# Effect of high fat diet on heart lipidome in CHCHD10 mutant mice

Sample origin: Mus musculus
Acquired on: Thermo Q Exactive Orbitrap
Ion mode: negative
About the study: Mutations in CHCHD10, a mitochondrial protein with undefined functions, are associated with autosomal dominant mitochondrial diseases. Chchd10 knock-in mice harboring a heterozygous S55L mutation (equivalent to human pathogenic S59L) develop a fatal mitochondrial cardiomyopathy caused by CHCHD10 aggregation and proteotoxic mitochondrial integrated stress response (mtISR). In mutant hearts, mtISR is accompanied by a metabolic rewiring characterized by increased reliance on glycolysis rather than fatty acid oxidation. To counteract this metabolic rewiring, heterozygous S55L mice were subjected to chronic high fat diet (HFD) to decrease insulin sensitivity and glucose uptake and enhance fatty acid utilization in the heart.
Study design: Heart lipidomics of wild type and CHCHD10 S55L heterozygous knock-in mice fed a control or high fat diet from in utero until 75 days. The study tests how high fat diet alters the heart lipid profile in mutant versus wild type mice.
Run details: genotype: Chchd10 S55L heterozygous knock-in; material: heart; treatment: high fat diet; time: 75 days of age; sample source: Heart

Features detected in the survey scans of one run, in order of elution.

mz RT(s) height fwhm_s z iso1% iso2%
791.544 1454 1.4e5 36 1 76 -
743.544 1454 1.1e5 8 1 64 -
746.515 1454 1.1e5 10 1 57 -
885.552 1454 9.8e4 26 - - -
750.546 1454 9.4e4 16 1 51 -
833.612 1454 8.8e4 8 - - -
855.596 1454 7.5e4 76 - - -
887.565 1454 5.9e4 8 - - -
776.560 1454 5.8e4 8 - - -
804.578 1454 5.6e4 16 - - -
396.147 1464 9.5e4 14 1 17 -
410.162 1464 8.6e4 13 - - -
424.178 1464 6.4e4 12 1 21 -
958.883 1468 6.2e4 8 1 62 -
932.867 1469 7.5e4 10 1 71 22
735.045 1470 1.4e5 89 1 53 -
734.049 1470 6.7e4 79 - - -
378.154 1472 4.9e4 205 - - -
271.055 1474 1.2e5 210 - - -
255.823 1474 6.6e4 107 - - -
737.043 1476 5.2e4 77 - - -
878.594 1481 6.5e4 6 1 51 -
257.820 1489 7.1e4 120 - - -
396.147 1516 1.4e5 161 - - -
424.178 1520 9.6e4 159 1 26 -
299.867 1522 5.3e4 163 - - -
885.552 1523 8.4e4 7 1 53 27
297.870 1523 5.1e4 158 - - -
494.107 1528 2.3e5 143 - - -
492.110 1528 1.9e5 147 1 28 -
496.103 1530 1.1e5 142 - - -
1190.065 1531 8.3e4 8 1 87 45
410.163 1533 1.3e5 160 - - -
495.110 1541 6.0e4 142 - - -
1466.974 1550 1.0e5 286 - - -
1258.127 1553 2.0e5 10 1 102 56
393.173 1576 8.2e4 163 - - -
1326.190 1576 5.9e4 10 1 119 58
379.157 1578 8.9e4 164 - - -
407.188 1587 6.2e4 163 - - -
